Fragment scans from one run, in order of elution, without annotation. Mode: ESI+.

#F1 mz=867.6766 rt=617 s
142.9402 0.06
158.9666 0.10
200.9545 0.09
225.1548 0.06
226.9538 0.26
233.1594 0.07
235.1279 0.10
249.1461 0.10
250.1464 0.10
282.1360 0.07
294.9273 0.06
301.2183 0.10
345.0255 0.06
362.9207 0.14
430.9200 0.06
467.3232 0.06
597.4495 0.06
655.5195 0.08
799.5994 0.06
799.6350 0.08
805.6343 0.06
811.6109 0.06
863.4225 0.06
863.6590 0.25
864.6524 0.24
864.6908 0.22
865.6764 0.64
867.6870 1.00

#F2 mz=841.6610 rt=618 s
158.9636 0.14
200.9567 0.14
218.1102 0.05
226.9523 0.67
227.9592 0.06
294.9337 0.06
295.9306 0.05
298.2678 0.07
319.1852 0.04
321.1810 0.05
336.9219 0.05
362.9226 0.19
366.8899 0.05
385.2702 0.04
397.2833 0.07
430.8177 0.07
430.9118 0.07
502.9468 0.04
536.3914 0.05
571.4172 0.05
727.5620 0.05
797.6654 0.07
837.6442 0.18
838.5353 0.05
838.6293 0.14
838.6826 0.12
839.6490 0.24
841.6678 1.00

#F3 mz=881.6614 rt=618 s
207.0995 0.08
226.8849 0.06
226.9540 0.20
229.1281 0.06
270.9801 0.11
335.1598 0.06
336.9301 0.13
345.2188 0.07
474.9443 0.06
709.5769 0.05
767.5688 0.07
768.5339 0.06
768.5934 0.06
810.6518 0.08
815.6415 0.15
823.6365 0.05
834.6675 0.06
860.7418 0.05
861.5997 0.07
865.6620 0.05
867.6906 0.12
868.7193 0.05
877.6470 0.17
878.5185 0.07
878.6580 0.18
879.5046 0.09
879.6710 0.92
881.6644 1.00

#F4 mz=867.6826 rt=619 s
151.0780 0.12
200.9495 0.11
223.0972 0.06
226.9489 0.47
235.1373 0.06
249.1456 0.09
294.9360 0.06
301.1950 0.08
326.9066 0.09
655.4979 0.10
709.5565 0.06
717.5396 0.07
731.5764 0.09
757.4965 0.07
798.6414 0.06
799.6556 0.06
809.6403 0.14
810.6606 0.08
811.6296 0.07
849.6569 0.09
863.6073 0.12
863.7062 0.19
864.4331 0.06
864.5934 0.14
864.6888 0.41
865.0209 0.08
865.6688 0.54
867.6757 1.00

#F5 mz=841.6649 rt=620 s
151.0438 0.05
158.9471 0.07
158.9665 0.11
190.1065 0.06
200.9575 0.07
226.9498 0.76
227.9588 0.06
242.1789 0.06
294.9432 0.16
298.0224 0.06
317.1939 0.06
362.9169 0.17
412.2822 0.06
415.2804 0.08
430.9156 0.20
498.9007 0.08
569.4483 0.07
575.2781 0.06
797.6409 0.11
821.6415 0.06
837.6322 0.10
837.6768 0.10
837.7233 0.08
838.5361 0.07
838.6603 0.24
839.5796 0.15
839.6642 0.39
841.6641 1.00

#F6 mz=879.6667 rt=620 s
158.9691 0.11
189.1465 0.06
200.9588 0.10
216.1037 0.08
216.1452 0.06
216.9235 0.09
222.0986 0.06
226.9207 0.05
226.9471 0.22
258.1099 0.05
296.1917 0.05
336.8999 0.07
336.9349 0.18
404.9129 0.08
521.3803 0.05
540.8798 0.07
807.6573 0.05
810.6567 0.12
812.6535 0.06
831.6989 0.06
859.6552 0.05
861.6268 0.07
875.6388 0.06
876.5859 0.10
876.7141 0.08
877.6347 0.50
877.6758 0.38
879.6769 1.00

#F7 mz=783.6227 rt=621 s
226.9492 0.05
250.1523 0.04
282.1430 0.05
749.5803 0.05
781.6117 0.77
783.6215 1.00

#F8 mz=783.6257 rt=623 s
123.0429 0.01
158.9625 0.02
200.9542 0.01
226.9531 0.02
243.9426 0.01
250.1584 0.02
251.1228 0.01
282.1456 0.03
644.4856 0.01
644.5323 0.02
749.5873 0.01
751.6063 0.01
779.5839 0.01
780.6100 0.02
781.4763 0.02
781.6132 0.20
783.6234 1.00

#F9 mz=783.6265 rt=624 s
123.0426 0.01
176.0662 0.01
214.0714 0.01
226.9525 0.01
250.1524 0.03
282.1446 0.02
318.2180 0.01
319.1850 0.01
644.5292 0.01
751.6045 0.02
752.6046 0.01
754.5524 0.01
781.4849 0.01
781.6141 0.11
783.6238 1.00

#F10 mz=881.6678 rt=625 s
187.1417 0.09
200.9503 0.20
226.9240 0.07
226.9518 0.20
270.9630 0.09
270.9852 0.10
272.9559 0.06
323.1785 0.07
323.2024 0.06
336.9350 0.11
362.9293 0.06
455.3238 0.08
472.8744 0.07
473.9384 0.13
474.9364 0.08
643.5122 0.07
747.5381 0.08
815.6979 0.07
831.6988 0.06
833.6871 0.07
862.6678 0.08
863.6628 0.08
867.6729 0.08
877.6776 0.19
878.6813 0.16
879.6763 0.71
879.7875 0.06
881.6679 1.00

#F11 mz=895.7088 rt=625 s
147.1160 0.06
158.9637 0.09
177.0916 0.08
183.0720 0.07
200.1372 0.08
216.9194 0.10
226.9527 0.30
249.1506 0.11
336.9265 0.09
352.8972 0.10
420.8732 0.11
471.3235 0.06
623.4845 0.13
625.4933 0.31
626.4788 0.08
665.4824 0.07
667.5007 0.07
683.5548 0.08
847.6468 0.06
877.6954 0.07
891.5919 0.05
891.6597 0.11
892.6538 0.16
892.7011 0.15
893.5204 0.07
893.6406 0.31
893.6897 0.41
895.7038 1.00

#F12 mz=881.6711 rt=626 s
123.0390 0.08
135.0002 0.08
158.9544 0.07
158.9717 0.07
200.9571 0.22
216.9272 0.17
223.1349 0.07
226.9551 0.19
270.9760 0.19
294.9389 0.07
336.9350 0.12
404.8809 0.07
404.9206 0.11
406.9678 0.08
746.4775 0.08
815.6185 0.09
861.6186 0.08
861.6689 0.07
863.6369 0.09
863.7391 0.07
867.6669 0.07
877.6656 0.10
878.6589 0.12
879.4301 0.08
879.5179 0.14
879.6307 0.72
879.6949 0.69
881.6644 1.00

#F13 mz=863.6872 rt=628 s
107.9700 0.06
143.0910 0.06
158.9726 0.06
174.0793 0.05
195.0700 0.07
200.1429 0.08
217.1246 0.07
218.9176 0.06
226.9484 0.18
249.1367 0.07
339.2666 0.05
362.9243 0.06
365.2822 0.05
420.3503 0.06
829.6323 0.05
845.5868 0.06
845.6888 0.19
846.6938 0.15
847.6229 0.06
849.6453 0.07
859.6482 0.06
860.5534 0.05
860.6475 0.11
860.7162 0.06
861.5634 0.08
861.6474 0.25
861.6848 0.30
863.6799 1.00

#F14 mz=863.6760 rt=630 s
153.1068 0.05
158.9639 0.08
200.1406 0.12
201.1401 0.08
226.9550 0.20
249.1489 0.05
251.1206 0.06
275.1547 0.06
303.1446 0.06
323.1830 0.05
362.9268 0.06
371.2241 0.05
420.8845 0.05
423.3138 0.05
489.2765 0.05
795.6709 0.05
799.5595 0.06
799.6425 0.09
818.5796 0.05
845.4014 0.05
845.6932 0.07
859.5654 0.06
859.6469 0.06
860.6437 0.05
860.6884 0.09
861.5698 0.06
861.6611 0.25
863.6797 1.00

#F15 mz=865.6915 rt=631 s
147.1150 0.07
158.9608 0.05
191.0970 0.06
200.1435 0.11
216.9154 0.06
219.0573 0.05
226.9518 0.09
235.1214 0.06
249.1431 0.07
294.9339 0.09
331.1725 0.06
343.1157 0.05
732.4911 0.07
733.5703 0.07
799.5946 0.11
801.6383 0.06
834.6671 0.07
845.6791 0.13
847.5807 0.06
847.6876 0.08
847.7372 0.05
848.6736 0.05
861.6841 0.10
862.6147 0.11
862.6682 0.11
863.5515 0.09
863.6813 0.81
865.6785 1.00

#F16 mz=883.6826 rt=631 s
158.9729 0.07
200.9543 0.12
226.9505 0.28
249.1432 0.10
270.9777 0.16
293.1688 0.07
293.2034 0.06
336.9231 0.06
364.2764 0.06
373.2330 0.07
472.8948 0.10
557.4086 0.07
566.8918 0.06
709.5699 0.05
747.5455 0.06
773.6216 0.05
830.6287 0.05
866.6715 0.06
879.6183 0.06
879.6549 0.11
879.6976 0.10
879.7392 0.14
880.5679 0.06
880.6951 0.20
881.5096 0.11
881.5564 0.14
881.6768 0.53
883.6816 1.00

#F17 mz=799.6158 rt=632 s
123.0220 0.06
149.1422 0.06
201.1231 0.06
203.1790 0.06
226.9477 0.34
270.9580 0.06
293.2195 0.05
496.8810 0.06
515.3503 0.08
596.8023 0.06
613.5507 0.05
729.5174 0.06
731.5712 0.11
732.5101 0.06
780.6497 0.06
795.5565 0.07
796.6296 0.07
797.5366 0.13
797.6225 0.11
799.6153 1.00

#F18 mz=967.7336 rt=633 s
134.9975 0.10
205.1629 0.10
216.9242 0.23
223.0809 0.11
226.9523 0.40
233.1526 0.12
243.9344 0.08
317.2108 0.10
343.2206 0.07
352.8813 0.12
420.8768 0.25
852.6502 0.07
852.7110 0.08
899.6967 0.07
917.6943 0.08
920.7548 0.09
947.6737 0.08
949.7280 0.12
950.7441 0.09
952.6066 0.08
963.6584 0.14
963.7181 0.16
963.7590 0.22
964.6438 0.12
964.7493 0.26
965.6276 0.08
965.7377 0.57
967.7387 1.00

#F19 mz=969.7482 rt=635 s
137.0572 0.05
216.8884 0.05
216.9145 0.07
226.9181 0.05
226.9534 0.18
228.1201 0.05
250.1365 0.06
294.9543 0.06
362.9124 0.14
430.9148 0.10
441.2937 0.07
601.4754 0.07
795.6222 0.05
836.6708 0.05
836.7003 0.06
852.6381 0.05
857.6901 0.06
904.7502 0.06
919.7677 0.06
950.7121 0.07
965.6768 0.16
965.7372 0.22
966.7045 0.24
966.7877 0.14
967.4095 0.05
967.5703 0.12
967.7155 0.65
969.7490 1.00

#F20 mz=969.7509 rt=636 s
200.9468 0.06
217.1185 0.06
226.9526 0.29
249.1427 0.10
329.1256 0.06
362.9233 0.10
392.8246 0.06
422.2997 0.06
430.9142 0.11
498.8898 0.05
727.5534 0.06
795.6269 0.07
837.6752 0.05
851.5530 0.06
919.7252 0.05
919.7640 0.07
920.7709 0.06
949.6981 0.10
950.7024 0.05
965.6333 0.10
965.6928 0.14
965.7603 0.15
966.7036 0.36
967.4575 0.06
967.5306 0.07
967.6967 0.68
967.7394 0.68
969.7449 1.00

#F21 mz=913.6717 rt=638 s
158.9635 0.12
163.1555 0.05
174.9549 0.05
200.9138 0.05
200.9519 0.12
216.9300 0.07
226.9526 0.45
228.1437 0.05
328.1605 0.05
484.9656 0.05
546.8650 0.07
642.5397 0.05
739.9490 0.05
893.6734 0.06
894.5987 0.06
895.6551 0.15
896.6903 0.05
897.6143 0.06
897.6761 0.07
909.6615 0.08
909.7339 0.17
910.3653 0.05
910.6458 0.09
910.7220 0.21
911.5294 0.06
911.6618 0.43
911.7255 0.36
913.6737 1.00

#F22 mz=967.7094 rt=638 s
123.0461 0.09
135.1232 0.08
216.9214 0.17
218.9209 0.11
226.9535 0.35
249.1501 0.08
270.9859 0.08
354.9008 0.09
420.8737 0.13
430.8998 0.11
430.9327 0.08
453.3162 0.08
488.8680 0.16
795.6302 0.17
851.6235 0.08
900.5649 0.08
920.7714 0.10
949.7450 0.11
951.7307 0.10
963.5768 0.12
963.7406 0.16
963.7854 0.15
964.7043 0.18
964.7535 0.20
965.5158 0.08
965.6359 0.27
965.7068 0.49
967.7214 1.00

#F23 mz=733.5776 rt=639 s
139.1171 0.02
158.9650 0.10
175.0322 0.02
189.0574 0.04
200.9550 0.04
204.9609 0.02
221.1112 0.02
226.9538 0.24
232.9066 0.03
243.9412 0.03
247.0701 0.02
294.9162 0.02
362.9355 0.03
384.8568 0.02
622.4296 0.03
687.5655 0.03
715.5063 0.06
729.5546 0.03
729.6149 0.03
730.4402 0.02
730.5815 0.05
730.6450 0.03
731.4858 0.04
731.5590 0.11
731.6182 0.06
733.5767 1.00

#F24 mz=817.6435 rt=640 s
135.0066 0.05
158.9614 0.07
161.1325 0.06
174.9618 0.06
199.1267 0.04
200.9552 0.05
216.9247 0.08
226.8929 0.05
226.9491 0.17
249.1459 0.06
252.1893 0.04
270.9812 0.15
303.1183 0.04
336.9206 0.05
354.9130 0.04
362.9225 0.04
525.3146 0.05
682.6056 0.05
697.5471 0.04
749.4825 0.04
785.6125 0.05
813.6067 0.04
814.6306 0.10
815.6223 0.15
817.6450 1.00

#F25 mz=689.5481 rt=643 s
158.9691 0.19
162.0482 0.08
200.9509 0.11
200.9727 0.05
216.9190 0.23
226.9548 0.37
284.9120 0.05
293.1082 0.07
352.8727 0.06
352.9118 0.06
420.7880 0.06
474.8457 0.06
619.5197 0.06
685.3674 0.08
685.5334 0.05
686.3664 0.09
686.4257 0.22
686.5308 0.08
686.5839 0.10
686.6698 0.11
687.4501 0.09
687.5203 0.12
687.5699 0.10
687.6148 0.10
687.6483 0.09
689.5510 1.00

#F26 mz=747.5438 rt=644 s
135.0043 0.09
142.9383 0.08
158.9679 0.07
175.1509 0.06
200.9540 0.43
226.9490 0.15
270.9726 0.24
336.9260 0.14
353.2311 0.08
404.9116 0.06
575.4338 0.07
631.4769 0.13
679.5909 0.06
689.4944 0.09
699.3812 0.06
699.5613 0.47
700.5527 0.21
701.5187 0.08
709.3175 0.11
709.3646 0.11
710.4139 0.06
729.4341 0.06
729.5182 0.22
730.5375 0.19
745.4311 0.10
745.5098 0.24
745.5750 0.30
747.5436 1.00

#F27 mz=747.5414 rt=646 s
120.0848 0.05
135.0049 0.16
158.9672 0.05
200.9563 0.35
216.9209 0.06
226.9557 0.24
270.9434 0.06
270.9805 0.14
331.1959 0.05
336.9226 0.05
404.9141 0.05
632.4796 0.05
689.4967 0.06
699.5330 0.09
699.5756 0.31
700.5304 0.14
700.5764 0.09
709.3621 0.13
710.3870 0.05
729.4919 0.09
729.5426 0.15
730.4882 0.06
730.5348 0.08
730.5789 0.06
745.4902 0.12
745.5328 0.14
745.5785 0.24
747.5421 1.00

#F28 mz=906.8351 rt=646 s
158.9660 0.14
191.1083 0.04
200.9554 0.06
226.9523 1.00
227.9372 0.06
227.9578 0.09
281.1050 0.04
282.1223 0.04
294.8936 0.05
294.9340 0.11
299.1274 0.05
362.8595 0.07
362.9247 0.49
430.9092 0.33
498.9055 0.11
566.8597 0.05
785.5590 0.05
891.7253 0.05
902.7112 0.05
903.6707 0.08
903.7426 0.05
904.6204 0.05
904.6958 0.06

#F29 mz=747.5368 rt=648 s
135.0005 0.03
158.9634 0.03
200.9541 0.17
226.9489 0.12
253.8787 0.03
270.9719 0.06
336.9248 0.10
379.9286 0.02
404.9039 0.04
575.4497 0.04
593.3677 0.03
595.4042 0.03
597.4057 0.04
598.3811 0.03
631.4652 0.04
699.5649 0.26
700.4985 0.05
700.5721 0.16
709.3790 0.11
710.3902 0.03
711.3644 0.02
729.5106 0.18
730.4200 0.03
730.5220 0.06
731.5374 0.05
745.5055 0.03
745.5754 0.09
747.5379 1.00

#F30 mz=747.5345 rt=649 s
134.0196 0.02
135.0015 0.06
200.9502 0.15
226.9544 0.09
232.9114 0.02
270.9795 0.06
331.2077 0.02
336.9259 0.02
430.8924 0.02
463.3625 0.02
593.3204 0.02
631.4935 0.02
698.5510 0.02
699.5692 0.23
700.4189 0.02
700.5730 0.11
701.5908 0.03
709.2499 0.02
709.3725 0.04
729.5273 0.15
730.5249 0.08
731.5163 0.02
731.5692 0.02
743.6074 0.02
744.5895 0.04
745.5277 0.09
745.5731 0.08
747.5398 1.00

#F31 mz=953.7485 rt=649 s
158.9678 0.05
200.9601 0.05
218.9244 0.04
226.9512 0.28
262.1622 0.04
265.1414 0.04
270.9796 0.10
271.9771 0.05
283.1345 0.04
319.1967 0.05
340.9338 0.04
352.8928 0.04
362.9247 0.04
406.9422 0.04
424.1891 0.05
430.9123 0.06
474.9356 0.05
505.3719 0.04
685.4408 0.04
747.5239 0.04
779.5906 0.04
844.6619 0.04
949.6635 0.10
949.7285 0.13
950.7206 0.25
951.6859 0.25
951.7526 0.42
953.7528 1.00

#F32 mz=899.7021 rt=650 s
158.9668 0.10
200.9623 0.07
202.9878 0.06
216.9227 0.06
218.9232 0.08
226.9503 0.42
229.1442 0.06
251.1227 0.12
284.9097 0.06
319.1939 0.07
354.8792 0.06
362.9214 0.16
394.8800 0.07
401.2284 0.05
524.4236 0.07
557.0269 0.06
591.4349 0.10
609.8958 0.05
614.5426 0.06
839.6511 0.10
895.6413 0.11
895.6954 0.13
896.6658 0.24
896.7480 0.09
897.4911 0.05
897.6453 0.31
897.7021 0.54
899.6984 1.00

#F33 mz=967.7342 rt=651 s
158.9654 0.09
200.9550 0.07
205.1518 0.08
216.9245 0.26
226.9499 0.60
352.8954 0.12
365.1764 0.09
420.8852 0.09
498.8868 0.07
795.5629 0.07
795.6313 0.37
796.6235 0.21
797.6109 0.07
852.6469 0.07
853.6890 0.09
899.7468 0.08
901.7009 0.08
919.6945 0.10
919.7542 0.07
920.7458 0.10
949.6482 0.11
949.7051 0.12
963.7124 0.14
964.6761 0.14
964.7505 0.12
965.5323 0.07
965.7277 0.65
967.7244 1.00

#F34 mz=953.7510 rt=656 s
161.1323 0.02
175.1382 0.02
198.1247 0.02
200.9614 0.02
216.9234 0.04
226.9515 0.06
243.9466 0.03
270.9755 0.03
285.1838 0.02
293.1880 0.02
317.2107 0.02
336.9346 0.03
430.8267 0.02
430.8896 0.03
474.9209 0.02
498.9109 0.02
747.4216 0.02
747.5508 0.02
883.7258 0.02
935.7649 0.04
936.7747 0.04
949.7254 0.07
950.6581 0.02
950.7266 0.08
951.0061 0.02
951.6047 0.03
951.7444 0.17
953.7560 1.00

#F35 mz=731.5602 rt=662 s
158.9593 0.06
200.9449 0.07
226.9509 0.28
234.9805 0.04
241.0424 0.05
255.9839 0.08
262.1626 0.04
294.9494 0.06
660.5435 0.06
660.5874 0.09
662.5984 0.12
663.5783 0.04
665.5616 0.04
687.4219 0.06
727.6874 0.05
729.5251 0.12
729.6243 0.04
731.5544 1.00

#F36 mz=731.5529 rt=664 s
158.9687 0.12
159.9967 0.02
200.9482 0.03
202.9821 0.02
226.9514 0.19
228.9556 0.03
294.9616 0.02
315.2155 0.03
337.1922 0.02
362.9303 0.02
392.8831 0.03
507.3442 0.03
592.4675 0.03
645.4747 0.03
660.5697 0.03
687.4395 0.02
729.5260 0.03
729.5917 0.03
729.6453 0.06
731.5555 1.00

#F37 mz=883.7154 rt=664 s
107.0909 0.04
158.9623 0.13
159.1159 0.05
167.0688 0.06
175.1320 0.04
200.9295 0.06
200.9550 0.13
214.1627 0.05
226.1035 0.05
226.9444 0.20
249.1374 0.05
250.1537 0.06
268.9425 0.05
270.9717 0.20
271.9820 0.05
335.9407 0.04
336.9229 0.09
341.0422 0.06
362.8892 0.05
405.8945 0.04
474.9328 0.06
762.5172 0.05
865.6577 0.05
865.7097 0.08
866.6999 0.07
880.7201 0.07
881.7105 0.24
883.7089 1.00

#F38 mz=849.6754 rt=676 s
200.9511 0.05
226.9557 0.19
270.9568 0.05
295.2082 0.05
306.8973 0.06
342.2105 0.05
386.2948 0.05
424.7568 0.06
510.3148 0.05
510.8581 0.06
644.9258 0.05
715.5275 0.08
715.5801 0.08
716.5212 0.05
807.1902 0.05
847.5831 0.05
847.6895 0.08
849.6691 1.00

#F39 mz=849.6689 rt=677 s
158.9626 0.05
177.0545 0.04
184.1019 0.04
200.9507 0.05
226.9530 0.22
245.9345 0.04
276.9349 0.05
308.8896 0.07
557.2831 0.04
645.3984 0.05
715.5155 0.07
716.5544 0.09
780.9827 0.04
817.6411 0.04
818.6560 0.06
845.6537 0.04
847.6553 0.06
847.7237 0.04
849.6710 1.00

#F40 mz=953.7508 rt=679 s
135.0055 0.08
158.9693 0.11
200.9473 0.05
226.9137 0.07
226.9505 0.39
249.1457 0.06
270.9817 0.13
280.9765 0.05
362.9224 0.11
395.0594 0.04
401.2832 0.04
430.8904 0.04
447.9003 0.04
474.9020 0.05
673.4893 0.06
883.7186 0.07
901.7134 0.05
933.6751 0.05
935.7349 0.07
936.6914 0.05
936.7495 0.05
949.6453 0.06
949.7067 0.08
949.7677 0.09
950.7144 0.10
951.6334 0.09
951.7395 0.39
953.7604 1.00

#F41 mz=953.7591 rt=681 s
134.9936 0.06
158.9664 0.12
192.0945 0.06
226.9509 0.37
270.9815 0.12
271.9769 0.08
335.1787 0.05
362.9129 0.08
405.0902 0.05
430.8815 0.05
498.9029 0.07
522.9755 0.05
529.8873 0.05
671.4844 0.06
747.5336 0.05
778.6179 0.05
821.6598 0.05
883.7133 0.06
935.7759 0.06
936.7805 0.08
949.7178 0.13
949.7812 0.09
950.6945 0.12
950.7670 0.19
951.5780 0.07
951.6538 0.15
951.7354 0.45
953.7575 1.00

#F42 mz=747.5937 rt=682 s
135.0058 0.13
158.9664 0.14
200.9551 0.41
226.9544 0.10
270.0016 0.08
270.9789 0.25
296.1350 0.04
406.9557 0.06
474.9799 0.04
674.5226 0.04
699.5678 0.08
709.3585 0.04
729.4830 0.06
745.6077 0.05
745.7087 0.05
747.5916 1.00

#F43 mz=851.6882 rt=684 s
123.0378 0.04
158.9622 0.09
167.0740 0.03
226.9510 0.20
237.0047 0.03
243.9114 0.04
243.9396 0.07
250.1441 0.03
317.2074 0.05
319.1792 0.03
335.2006 0.03
362.9364 0.04
448.9906 0.03
498.3245 0.03
579.0468 0.03
685.4324 0.03
715.5317 0.03
785.6114 0.04
813.7222 0.03
817.6276 0.04
849.6659 0.55
851.6785 1.00

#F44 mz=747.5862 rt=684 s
135.0022 0.16
158.9655 0.06
170.1850 0.05
200.9556 0.25
204.0137 0.05
218.1210 0.06
226.9285 0.05
226.9562 0.09
270.9735 0.32
272.8513 0.05
295.2084 0.05
336.9023 0.07
336.9275 0.13
338.9574 0.07
339.1717 0.06
677.6093 0.05
745.4630 0.07
745.5793 0.09
745.6377 0.05
747.5906 1.00

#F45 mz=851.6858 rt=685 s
176.0265 0.02
176.0497 0.01
217.0465 0.02
226.9495 0.08
243.9394 0.03
282.1233 0.02
312.0447 0.01
317.2071 0.02
448.8872 0.01
591.4651 0.01
715.5631 0.04
716.5486 0.02
833.6633 0.01
849.6676 0.28
851.6862 1.00

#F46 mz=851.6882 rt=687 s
123.0443 0.02
135.0074 0.01
158.9626 0.02
177.0531 0.01
181.0921 0.01
197.9792 0.01
226.9539 0.06
228.9498 0.01
250.1399 0.01
265.1226 0.01
282.1208 0.02
283.1565 0.01
310.9263 0.01
319.1835 0.01
336.9310 0.01
377.2607 0.01
430.8931 0.01
447.9821 0.01
455.3313 0.01
544.9889 0.01
651.5061 0.01
791.6330 0.01
819.5742 0.01
819.6391 0.01
847.6641 0.01
849.6478 0.08
849.6807 0.10
851.6895 1.00

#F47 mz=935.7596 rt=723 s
135.0095 0.04
158.9676 0.10
200.9584 0.06
226.9543 1.00
239.1095 0.05
256.9581 0.07
270.9865 0.06
294.9336 0.06
324.8981 0.08
336.9199 0.06
362.8753 0.06
362.9206 0.13
413.3904 0.05
430.8495 0.07
430.9162 0.15
498.8978 0.08
540.8931 0.05
608.9036 0.04
800.8123 0.05
802.6735 0.04
931.7261 0.07
932.7123 0.06
933.6437 0.06
933.7296 0.12
935.7598 0.27

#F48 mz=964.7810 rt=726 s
135.0053 0.08
151.1480 0.06
158.9704 0.08
200.9527 0.13
216.9259 0.06
226.9046 0.06
226.9515 1.00
270.9798 0.08
294.9338 0.11
336.9321 0.11
352.9036 0.18
354.8902 0.09
362.9292 0.21
404.9110 0.06
420.8865 0.24
422.8690 0.07
422.9400 0.06
430.8600 0.06
430.9173 0.17
447.8843 0.06
472.9036 0.06
488.8618 0.08
540.8699 0.07
628.9951 0.07
762.5292 0.06
835.6284 0.06
961.6895 0.14
961.7656 0.06

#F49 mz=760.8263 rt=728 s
100.1167 0.05
107.9662 0.09
134.9943 0.05
158.9666 0.24
184.8853 0.05
200.9538 0.55
216.9241 0.50
217.9154 0.05
217.9393 0.06
218.9210 0.06
226.9515 1.00
227.9590 0.12
243.9448 0.05
244.9761 0.05
270.9481 0.05
270.9926 0.05
284.9087 0.05
286.0090 0.05
294.9329 0.07
311.8782 0.05
336.9241 0.13
352.8799 0.07
352.9001 0.08
353.9174 0.05
420.8291 0.05
548.7901 0.05
691.6021 0.05
698.4919 0.05

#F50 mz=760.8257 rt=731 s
158.9635 0.15
184.0680 0.14
200.9538 0.21
216.9217 0.43
218.9234 0.08
226.9505 1.00
270.9851 0.06
284.9097 0.06
294.9356 0.05
336.9288 0.08
352.9001 0.13
354.8972 0.04
404.9022 0.04
408.0896 0.04
420.8943 0.07

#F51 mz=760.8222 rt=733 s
158.9650 0.19
184.0714 0.07
200.9487 0.04
216.9238 0.39
218.9224 0.10
226.9518 1.00
294.9285 0.05
336.9113 0.05
352.8943 0.16
362.9245 0.11
420.8834 0.08

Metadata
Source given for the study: animalia
Instrument: maXis
Preparation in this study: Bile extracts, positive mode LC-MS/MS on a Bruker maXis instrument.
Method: positive mode LC-MS/MS, maXis
Material: bile
Dataset: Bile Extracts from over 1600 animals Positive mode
